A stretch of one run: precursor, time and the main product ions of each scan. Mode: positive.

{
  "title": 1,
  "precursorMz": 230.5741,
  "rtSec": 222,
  "mz_array": [77.040, 95.051, 105.035, 106.038, 117.003, 145.018, 149.061, 150.065, 160.993, 163.028, 179.003, 180.006, 181.040, 197.014, 198.018, 215.025, 216.027],
  "intensity_array": [6, 12, 90, 8, 4, 4, 48, 7, 18, 7, 46, 3, 3, 73, 5, 100, 7]
}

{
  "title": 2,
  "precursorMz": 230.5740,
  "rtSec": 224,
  "mz_array": [77.041, 95.051, 105.035, 106.039, 117.002, 119.003, 145.019, 149.061, 150.065, 160.992, 163.030, 179.004, 180.006, 181.040, 197.014, 198.018, 215.025, 216.028],
  "intensity_array": [8, 8, 93, 9, 5, 5, 4, 46, 7, 23, 6, 50, 4, 4, 82, 7, 100, 8]
}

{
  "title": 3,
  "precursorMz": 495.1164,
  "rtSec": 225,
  "mz_array": [151.041, 160.994, 179.005, 181.050, 197.014, 215.024, 249.045, 267.057, 268.059, 279.141, 283.154, 285.026, 285.067, 286.071, 297.152, 303.034, 304.038, 305.031],
  "intensity_array": [13, 8, 17, 17, 24, 44, 15, 72, 9, 8, 8, 13, 100, 14, 8, 52, 7, 14]
}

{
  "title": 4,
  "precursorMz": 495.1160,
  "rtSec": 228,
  "mz_array": [151.040, 179.004, 181.050, 185.085, 197.015, 215.025, 249.046, 267.057, 268.061, 283.089, 285.024, 285.067, 286.070, 301.100, 302.105, 303.033, 305.030, 319.111],
  "intensity_array": [15, 19, 15, 8, 24, 41, 17, 78, 12, 14, 14, 100, 13, 55, 11, 57, 15, 22]
}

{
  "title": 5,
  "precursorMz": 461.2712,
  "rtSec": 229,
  "mz_array": [89.061, 133.088, 149.061, 163.075, 177.114, 197.018, 215.026, 233.081, 234.084, 249.148, 251.164, 252.167, 267.060, 271.084, 285.067],
  "intensity_array": [14, 15, 4, 3, 7, 3, 5, 38, 6, 10, 100, 16, 3, 3, 3]
}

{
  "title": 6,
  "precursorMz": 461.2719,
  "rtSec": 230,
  "mz_array": [89.061, 115.078, 133.090, 144.072, 149.058, 177.114, 215.026, 233.081, 234.087, 235.083, 249.148, 250.153, 251.129, 251.164, 252.169, 267.060, 285.066],
  "intensity_array": [13, 4, 7, 4, 5, 6, 6, 100, 9, 3, 27, 3, 7, 58, 11, 7, 6]
}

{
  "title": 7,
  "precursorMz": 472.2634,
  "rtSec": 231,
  "mz_array": [89.060, 133.087, 149.065, 177.115, 179.003, 197.014, 215.025, 233.080, 261.112, 263.090, 263.127, 265.142, 267.055, 285.067, 469.255, 469.753, 470.260, 472.260],
  "intensity_array": [14, 22, 13, 9, 9, 11, 16, 67, 36, 12, 13, 22, 8, 21, 37, 28, 8, 100]
}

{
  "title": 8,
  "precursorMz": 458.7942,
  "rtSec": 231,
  "mz_array": [89.061, 105.036, 133.087, 149.062, 197.013, 215.021, 229.077, 233.081, 234.082, 247.058, 247.090, 249.040, 249.151, 250.157, 251.164, 267.057, 285.070, 286.072],
  "intensity_array": [4, 5, 10, 8, 6, 5, 4, 100, 11, 3, 5, 4, 28, 4, 21, 4, 6, 4]
}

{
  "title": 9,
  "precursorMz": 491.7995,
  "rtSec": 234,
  "mz_array": [80.057, 89.061, 102.068, 133.088, 144.079, 149.059, 160.989, 177.116, 197.013, 215.023, 233.080, 251.164, 267.058, 279.159, 281.017, 285.028, 285.068, 303.036],
  "intensity_array": [28, 89, 24, 100, 33, 24, 35, 33, 61, 55, 66, 24, 47, 24, 27, 36, 85, 71]
}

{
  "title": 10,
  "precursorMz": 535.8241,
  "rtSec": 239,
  "mz_array": [80.054, 89.062, 102.070, 124.084, 133.087, 144.079, 155.098, 166.091, 177.114, 209.080, 215.028, 221.143, 233.085, 277.110, 285.064, 325.128, 326.126, 337.106],
  "intensity_array": [17, 50, 19, 21, 100, 23, 16, 12, 50, 14, 16, 16, 23, 27, 28, 82, 15, 32]
}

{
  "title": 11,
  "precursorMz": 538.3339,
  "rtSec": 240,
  "mz_array": [87.046, 89.062, 133.088, 149.062, 155.104, 177.119, 233.081, 243.094, 251.167, 261.104, 265.104, 277.107, 285.071, 325.131, 337.112, 535.297, 535.799, 536.300],
  "intensity_array": [16, 52, 100, 28, 18, 24, 17, 26, 22, 45, 18, 15, 24, 41, 29, 42, 17, 25]
}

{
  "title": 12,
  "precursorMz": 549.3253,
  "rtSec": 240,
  "mz_array": [133.089, 233.081, 337.109, 338.112],
  "intensity_array": [4, 14, 100, 18]
}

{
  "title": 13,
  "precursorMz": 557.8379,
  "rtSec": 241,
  "mz_array": [89.062, 133.088, 144.078, 166.093, 177.114, 188.105, 221.141, 233.082, 247.086, 249.136, 259.087, 261.107, 267.057, 277.103, 285.068, 337.111, 349.200, 351.218],
  "intensity_array": [44, 100, 29, 18, 95, 23, 24, 25, 48, 18, 23, 18, 17, 43, 20, 55, 30, 20]
}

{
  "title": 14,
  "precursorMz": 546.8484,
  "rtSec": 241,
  "mz_array": [233.081, 337.109, 338.112],
  "intensity_array": [15, 100, 18]
}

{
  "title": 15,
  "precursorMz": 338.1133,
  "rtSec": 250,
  "mz_array": [105.034, 149.057, 149.095, 197.016, 215.025, 267.060, 285.069, 336.188, 338.115],
  "intensity_array": [70, 60, 31, 45, 100, 40, 43, 42, 91]
}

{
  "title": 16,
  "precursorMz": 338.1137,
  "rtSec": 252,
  "mz_array": [98.977, 107.052, 116.989, 119.086, 134.998, 159.000, 170.071, 177.002, 197.014, 277.182, 319.191, 336.197, 338.115],
  "intensity_array": [36, 66, 28, 16, 22, 33, 38, 26, 24, 16, 15, 17, 100]
}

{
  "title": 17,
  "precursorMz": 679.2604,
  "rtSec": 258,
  "mz_array": [335.187, 337.109, 338.111, 351.222, 365.141, 366.146, 367.153],
  "intensity_array": [10, 49, 10, 4, 100, 29, 5]
}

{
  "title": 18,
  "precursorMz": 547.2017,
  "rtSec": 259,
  "mz_array": [233.082, 335.185, 337.109, 338.111],
  "intensity_array": [15, 7, 100, 19]
}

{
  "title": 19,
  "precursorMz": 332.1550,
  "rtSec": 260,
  "mz_array": [105.035, 125.061, 149.061, 150.067, 209.119],
  "intensity_array": [16, 5, 100, 6, 10]
}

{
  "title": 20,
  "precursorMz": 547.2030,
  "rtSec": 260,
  "mz_array": [233.081, 335.187, 337.110, 338.113],
  "intensity_array": [17, 11, 100, 24]
}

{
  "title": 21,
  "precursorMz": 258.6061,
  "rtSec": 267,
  "mz_array": [105.035, 106.040, 160.995, 163.077, 164.080, 179.004, 197.014, 198.024, 215.025],
  "intensity_array": [100, 11, 8, 45, 5, 21, 13, 5, 40]
}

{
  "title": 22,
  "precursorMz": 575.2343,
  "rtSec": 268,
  "mz_array": [261.113, 262.117, 337.109, 338.113, 365.140, 366.142],
  "intensity_array": [29, 6, 100, 23, 17, 5]
}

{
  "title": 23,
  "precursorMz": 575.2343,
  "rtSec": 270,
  "mz_array": [261.113, 262.117, 337.109, 338.112],
  "intensity_array": [48, 6, 100, 20]
}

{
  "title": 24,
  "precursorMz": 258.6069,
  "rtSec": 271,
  "mz_array": [77.041, 95.051, 105.036, 106.039, 160.993, 163.078, 164.080, 179.004, 193.019, 197.015, 198.018, 211.030, 215.025, 216.030, 229.042, 233.036],
  "intensity_array": [4, 4, 100, 11, 14, 38, 6, 29, 3, 48, 4, 5, 65, 4, 4, 4]
}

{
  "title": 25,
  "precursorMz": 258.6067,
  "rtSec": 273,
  "mz_array": [105.035, 106.038, 160.993, 163.078, 164.081, 179.004, 197.015, 198.016, 211.031, 215.025, 216.030, 229.044, 233.036],
  "intensity_array": [100, 11, 12, 35, 5, 20, 43, 3, 3, 56, 5, 4, 5]
}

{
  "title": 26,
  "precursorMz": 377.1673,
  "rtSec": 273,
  "mz_array": [105.035, 149.062, 160.992, 163.077, 179.004, 191.061, 197.015, 209.071, 215.026, 249.104, 258.105, 259.107, 295.091, 296.090, 313.101, 314.103],
  "intensity_array": [27, 5, 5, 5, 13, 7, 26, 7, 33, 3, 100, 6, 17, 4, 28, 3]
}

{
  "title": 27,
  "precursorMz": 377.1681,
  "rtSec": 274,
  "mz_array": [105.035, 157.054, 160.994, 173.049, 179.003, 191.060, 197.015, 197.086, 206.091, 209.072, 215.026, 216.029, 255.057, 258.105, 259.108, 277.078, 295.090, 313.099],
  "intensity_array": [29, 5, 10, 5, 22, 9, 39, 15, 5, 16, 48, 5, 5, 100, 6, 5, 27, 30]
}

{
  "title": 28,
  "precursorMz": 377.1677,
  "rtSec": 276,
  "mz_array": [105.035, 145.073, 160.993, 179.004, 191.061, 197.015, 197.086, 206.090, 209.071, 215.026, 216.030, 255.059, 258.105, 259.107, 277.079, 295.090, 296.093, 313.101],
  "intensity_array": [20, 7, 11, 23, 9, 38, 23, 10, 10, 53, 4, 5, 100, 5, 9, 44, 6, 24]
}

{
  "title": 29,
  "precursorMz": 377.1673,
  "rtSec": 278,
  "mz_array": [105.035, 145.072, 160.994, 179.004, 191.062, 197.015, 197.085, 198.019, 206.090, 209.071, 215.025, 216.027, 258.105, 259.107, 277.079, 295.090, 296.091, 313.101],
  "intensity_array": [21, 7, 11, 25, 10, 39, 21, 4, 11, 10, 56, 4, 100, 6, 10, 45, 7, 24]
}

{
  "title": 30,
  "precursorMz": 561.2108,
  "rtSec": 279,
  "mz_array": [160.994, 179.004, 197.016, 215.026, 237.048, 255.057, 261.113, 277.080, 295.090, 296.095, 313.100, 314.105, 323.085, 324.089, 325.088, 341.096, 342.097, 515.200],
  "intensity_array": [4, 13, 16, 29, 4, 4, 13, 8, 47, 4, 53, 8, 100, 17, 5, 69, 13, 5]
}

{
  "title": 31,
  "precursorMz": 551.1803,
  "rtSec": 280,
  "mz_array": [160.992, 163.079, 179.004, 197.015, 215.026, 239.131, 261.110, 277.078, 295.090, 296.092, 313.058, 313.100, 314.104, 331.067, 332.069, 333.063, 399.120, 515.204],
  "intensity_array": [7, 31, 21, 28, 44, 9, 8, 17, 63, 12, 16, 75, 15, 100, 17, 31, 7, 8]
}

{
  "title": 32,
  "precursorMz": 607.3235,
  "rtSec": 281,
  "mz_array": [247.089, 261.114, 262.119, 269.111, 287.121, 351.190, 365.141, 366.144, 367.144, 369.201, 370.204, 387.210, 388.214, 389.213, 607.326],
  "intensity_array": [6, 8, 5, 6, 7, 11, 11, 16, 5, 64, 11, 100, 22, 4, 6]
}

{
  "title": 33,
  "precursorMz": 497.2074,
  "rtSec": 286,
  "mz_array": [117.072, 175.113, 259.097, 260.100, 261.113, 262.116, 317.143, 377.161, 437.184, 438.191, 497.206],
  "intensity_array": [3, 4, 90, 12, 100, 9, 4, 10, 11, 3, 15]
}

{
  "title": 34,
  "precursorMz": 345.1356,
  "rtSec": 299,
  "mz_array": [105.035, 106.041, 125.096, 133.103, 135.047, 149.062, 156.081, 157.091, 163.078, 164.079, 179.072, 193.125, 197.017, 211.130, 215.024, 267.062, 343.125, 345.134],
  "intensity_array": [100, 9, 8, 5, 29, 32, 13, 9, 89, 9, 48, 6, 8, 7, 7, 7, 12, 22]
}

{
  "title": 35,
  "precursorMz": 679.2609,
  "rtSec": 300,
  "mz_array": [140.018, 177.033, 243.142, 247.089, 285.104, 332.111, 333.111, 334.108, 337.108, 338.111, 351.220, 352.217, 365.139, 366.146, 367.123, 368.120, 385.193, 387.210],
  "intensity_array": [4, 8, 4, 4, 6, 21, 7, 4, 78, 14, 12, 3, 100, 22, 26, 6, 5, 5]
}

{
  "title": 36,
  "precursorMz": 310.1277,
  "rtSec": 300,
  "mz_array": [71.015, 100.023, 116.018, 118.034, 166.958, 168.954, 184.969],
  "intensity_array": [11, 11, 35, 21, 100, 4, 7]
}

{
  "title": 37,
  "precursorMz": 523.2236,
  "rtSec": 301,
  "mz_array": [117.074, 163.075, 197.015, 201.130, 215.024, 219.140, 283.130, 295.084, 313.097, 331.065, 343.153, 403.178, 404.181, 463.199, 464.203, 520.299, 521.343, 523.222],
  "intensity_array": [13, 13, 8, 26, 8, 8, 9, 8, 24, 10, 11, 35, 10, 79, 20, 12, 30, 100]
}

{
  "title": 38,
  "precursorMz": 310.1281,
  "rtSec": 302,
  "mz_array": [71.015, 100.022, 116.018, 118.033, 166.958, 168.957, 184.969],
  "intensity_array": [8, 7, 27, 20, 100, 3, 6]
}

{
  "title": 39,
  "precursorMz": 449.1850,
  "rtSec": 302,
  "mz_array": [131.088, 149.061, 179.004, 203.132, 215.025, 227.128, 228.138, 233.084, 261.112, 333.099, 333.208, 334.102, 447.242, 449.185],
  "intensity_array": [1, 2, 1, 1, 2, 1, 1, 2, 1, 24, 1, 4, 2, 100]
}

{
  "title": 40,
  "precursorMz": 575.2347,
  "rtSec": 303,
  "mz_array": [143.087, 201.130, 261.113, 262.117, 337.109, 338.113, 365.142, 366.143],
  "intensity_array": [3, 8, 48, 7, 100, 22, 19, 4]
}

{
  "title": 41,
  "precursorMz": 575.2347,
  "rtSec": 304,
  "mz_array": [143.086, 159.119, 201.129, 261.113, 262.117, 337.109, 338.113, 365.141, 366.145],
  "intensity_array": [3, 4, 5, 46, 9, 100, 20, 19, 6]
}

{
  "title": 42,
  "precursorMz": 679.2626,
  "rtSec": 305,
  "mz_array": [337.109, 338.113, 351.222, 365.141, 366.144, 367.118, 385.199],
  "intensity_array": [68, 9, 3, 100, 29, 8, 4]
}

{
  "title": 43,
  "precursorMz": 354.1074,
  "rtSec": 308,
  "mz_array": [105.038, 109.099, 121.029, 166.957, 197.015, 215.018, 354.108],
  "intensity_array": [21, 19, 23, 25, 24, 18, 100]
}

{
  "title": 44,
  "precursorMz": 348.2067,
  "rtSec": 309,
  "mz_array": [105.035, 113.061, 114.063, 121.030, 149.061, 150.062, 165.057, 166.059],
  "intensity_array": [8, 100, 6, 29, 33, 5, 43, 5]
}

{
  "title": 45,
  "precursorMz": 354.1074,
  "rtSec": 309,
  "mz_array": [105.036, 197.017, 215.026, 352.221, 354.105],
  "intensity_array": [45, 37, 45, 32, 100]
}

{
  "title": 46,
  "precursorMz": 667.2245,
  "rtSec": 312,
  "mz_array": [335.221, 337.109, 338.113, 353.104, 354.107, 355.109],
  "intensity_array": [5, 79, 18, 100, 21, 3]
}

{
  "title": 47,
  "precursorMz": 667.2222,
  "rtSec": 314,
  "mz_array": [227.146, 335.184, 335.224, 337.109, 338.114, 353.103, 354.107, 549.235, 609.260, 610.263],
  "intensity_array": [6, 4, 6, 75, 17, 100, 21, 5, 11, 4]
}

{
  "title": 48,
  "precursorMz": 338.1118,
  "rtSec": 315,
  "mz_array": [176.105, 179.006, 197.012, 215.026, 338.114],
  "intensity_array": [33, 39, 36, 53, 100]
}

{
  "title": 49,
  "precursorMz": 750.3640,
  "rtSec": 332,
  "mz_array": [169.103, 195.121, 253.160, 254.167, 271.173, 313.183, 314.190, 365.140, 373.199, 395.185, 409.167, 433.226, 455.212, 515.221, 575.257, 635.275, 695.297, 696.302],
  "intensity_array": [11, 15, 52, 9, 10, 29, 7, 8, 15, 10, 23, 10, 9, 8, 18, 49, 100, 6]
}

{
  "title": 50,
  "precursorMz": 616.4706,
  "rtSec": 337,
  "mz_array": [117.091, 149.060, 175.133, 261.113, 303.122, 337.109, 351.965, 379.127, 393.976, 409.167, 413.981, 415.976, 455.993, 476.001, 477.993, 540.013, 558.021, 613.334],
  "intensity_array": [19, 11, 10, 28, 17, 46, 19, 25, 28, 33, 24, 18, 21, 31, 51, 100, 48, 20]
}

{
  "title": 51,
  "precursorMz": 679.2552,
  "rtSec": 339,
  "mz_array": [149.056, 217.050, 335.219, 337.108, 338.110, 365.139, 366.141, 367.144, 369.097],
  "intensity_array": [5, 11, 4, 100, 15, 98, 25, 3, 8]
}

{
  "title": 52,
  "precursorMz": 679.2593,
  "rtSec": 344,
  "mz_array": [149.064, 337.108, 338.112, 365.140, 366.143, 677.447],
  "intensity_array": [3, 59, 9, 100, 17, 3]
}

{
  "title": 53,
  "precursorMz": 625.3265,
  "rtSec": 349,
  "mz_array": [477.993, 540.012, 558.021, 622.035, 623.037, 625.326],
  "intensity_array": [4, 11, 4, 100, 27, 7]
}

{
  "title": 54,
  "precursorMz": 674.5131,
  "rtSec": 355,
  "mz_array": [105.035, 117.095, 125.099, 163.076, 175.135, 227.125, 233.175, 321.114, 335.225, 337.107, 338.109, 358.211, 359.182, 361.208, 363.124, 365.139, 366.144, 369.196],
  "intensity_array": [7, 7, 6, 5, 13, 7, 7, 7, 6, 53, 5, 5, 10, 7, 31, 100, 6, 5]
}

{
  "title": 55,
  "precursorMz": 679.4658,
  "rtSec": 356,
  "mz_array": [337.106, 338.111, 363.123, 365.139, 366.144, 381.133, 677.455, 679.467],
  "intensity_array": [28, 4, 7, 62, 13, 2, 2, 100]
}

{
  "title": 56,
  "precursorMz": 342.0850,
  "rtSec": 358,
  "mz_array": [95.050, 105.035, 106.039, 149.061, 150.065, 150.985, 163.076, 168.996, 176.999, 194.975, 195.011, 212.986, 220.990, 230.995, 239.002, 265.012, 283.028, 284.033],
  "intensity_array": [3, 100, 6, 66, 7, 16, 10, 8, 4, 5, 10, 16, 6, 5, 17, 7, 23, 4]
}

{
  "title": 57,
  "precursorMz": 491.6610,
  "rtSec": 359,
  "mz_array": [105.035, 149.061, 150.064, 179.003, 197.014, 215.024, 267.056, 285.067, 334.099, 335.102, 345.067, 371.084, 389.094, 475.111, 476.115],
  "intensity_array": [29, 53, 6, 4, 6, 9, 6, 8, 100, 13, 3, 13, 8, 31, 8]
}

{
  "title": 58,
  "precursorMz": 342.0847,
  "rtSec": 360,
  "mz_array": [95.050, 105.035, 106.039, 149.060, 150.063, 150.985, 163.076, 168.996, 177.002, 194.975, 195.011, 212.985, 220.991, 230.996, 239.001, 257.012, 265.011, 283.029],
  "intensity_array": [8, 100, 8, 79, 9, 20, 8, 9, 5, 5, 9, 22, 5, 6, 24, 4, 7, 25]
}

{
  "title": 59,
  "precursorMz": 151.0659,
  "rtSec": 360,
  "mz_array": [77.040, 95.050, 96.053, 105.036, 106.040, 149.061],
  "intensity_array": [22, 25, 3, 100, 15, 19]
}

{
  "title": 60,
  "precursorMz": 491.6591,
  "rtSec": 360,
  "mz_array": [105.035, 149.061, 150.064, 179.003, 197.014, 215.024, 267.056, 285.066, 334.099, 335.102, 345.066, 371.083, 389.094, 475.110, 476.115],
  "intensity_array": [30, 52, 5, 4, 6, 8, 6, 8, 100, 12, 4, 13, 8, 29, 8]
}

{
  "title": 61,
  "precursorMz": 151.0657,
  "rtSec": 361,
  "mz_array": [77.040, 95.050, 105.036, 106.039, 149.060],
  "intensity_array": [21, 26, 100, 16, 19]
}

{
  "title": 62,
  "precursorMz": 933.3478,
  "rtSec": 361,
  "mz_array": [469.052, 619.230, 620.233, 621.233, 637.241, 638.244],
  "intensity_array": [8, 100, 36, 11, 10, 4]
}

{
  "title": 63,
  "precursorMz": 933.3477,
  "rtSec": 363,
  "mz_array": [469.050, 619.230, 620.233, 621.232, 637.240, 638.243, 669.337],
  "intensity_array": [8, 100, 34, 10, 10, 3, 4]
}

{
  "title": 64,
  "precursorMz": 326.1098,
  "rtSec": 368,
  "mz_array": [105.034, 106.039, 149.061, 150.063, 181.035, 199.044, 200.049, 225.063, 227.061, 303.074],
  "intensity_array": [70, 5, 100, 10, 7, 17, 6, 10, 4, 6]
}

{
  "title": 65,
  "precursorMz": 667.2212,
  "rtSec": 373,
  "mz_array": [233.079, 337.108, 338.111, 339.116, 353.105, 355.217, 369.199, 373.227, 374.232, 391.241],
  "intensity_array": [3, 100, 21, 4, 4, 10, 3, 26, 5, 10]
}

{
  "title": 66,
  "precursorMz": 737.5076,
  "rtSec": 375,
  "mz_array": [157.102, 227.132, 337.105, 365.137, 423.207, 613.283, 614.271, 673.298, 674.307, 734.320, 735.331, 735.472, 737.508],
  "intensity_array": [2, 2, 1, 2, 2, 1, 2, 1, 4, 8, 4, 3, 100]
}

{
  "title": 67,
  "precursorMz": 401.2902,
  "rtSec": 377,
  "mz_array": [105.033, 131.976, 133.966, 149.061, 163.074, 169.051, 197.011, 215.024, 229.074, 285.068, 373.232, 399.076, 401.290],
  "intensity_array": [4, 3, 3, 13, 3, 3, 4, 5, 3, 4, 4, 3, 100]
}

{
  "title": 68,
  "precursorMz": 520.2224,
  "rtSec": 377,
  "mz_array": [104.110, 105.034, 149.060, 150.064, 157.085, 163.077, 184.075, 185.078, 193.087, 261.109, 305.103, 337.135, 403.181, 409.128, 502.321, 517.326, 517.387],
  "intensity_array": [10, 16, 100, 7, 7, 17, 59, 5, 10, 6, 10, 6, 4, 5, 4, 6, 8]
}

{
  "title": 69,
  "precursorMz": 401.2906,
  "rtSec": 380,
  "mz_array": [105.034, 113.967, 149.060, 179.002, 197.013, 215.023, 271.073, 285.071, 289.085, 345.145, 346.149, 373.235, 401.291],
  "intensity_array": [2, 1, 4, 1, 1, 2, 1, 1, 1, 8, 1, 1, 100]
}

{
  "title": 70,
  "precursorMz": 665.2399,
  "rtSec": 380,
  "mz_array": [337.107, 338.111, 351.123, 352.126, 353.129],
  "intensity_array": [76, 14, 100, 21, 4]
}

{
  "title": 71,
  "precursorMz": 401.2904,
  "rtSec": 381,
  "mz_array": [105.033, 149.061, 154.066, 155.074, 156.082, 157.084, 163.077, 179.005, 197.015, 204.045, 212.146, 213.146, 215.023, 285.068, 345.146, 399.186, 399.307, 401.289],
  "intensity_array": [2, 3, 1, 4, 8, 2, 1, 1, 2, 2, 4, 2, 2, 2, 4, 8, 1, 100]
}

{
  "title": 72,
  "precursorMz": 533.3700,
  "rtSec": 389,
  "mz_array": [105.036, 149.060, 150.063, 193.087, 351.148, 531.366, 533.373],
  "intensity_array": [6, 95, 5, 8, 4, 22, 100]
}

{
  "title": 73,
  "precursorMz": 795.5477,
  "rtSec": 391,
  "mz_array": [183.120, 321.162, 792.464, 793.475, 793.983, 795.550],
  "intensity_array": [1, 1, 1, 3, 2, 100]
}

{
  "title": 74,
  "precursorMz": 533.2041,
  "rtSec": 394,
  "mz_array": [105.034, 106.038, 163.076, 164.079, 179.002, 197.013, 215.024, 359.085, 362.129, 363.133, 399.114, 503.140, 504.144, 505.147, 521.150, 522.153],
  "intensity_array": [70, 6, 57, 7, 4, 7, 9, 5, 86, 10, 12, 100, 31, 7, 11, 4]
}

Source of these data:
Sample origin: Homo sapiens
Mass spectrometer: maXis
Preparation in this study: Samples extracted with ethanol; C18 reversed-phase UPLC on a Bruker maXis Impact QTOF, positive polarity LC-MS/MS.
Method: C18 RP-UPLC maXis Impact positive mode
Clinical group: healthy late preterm infant
Material: skin swab
Accession: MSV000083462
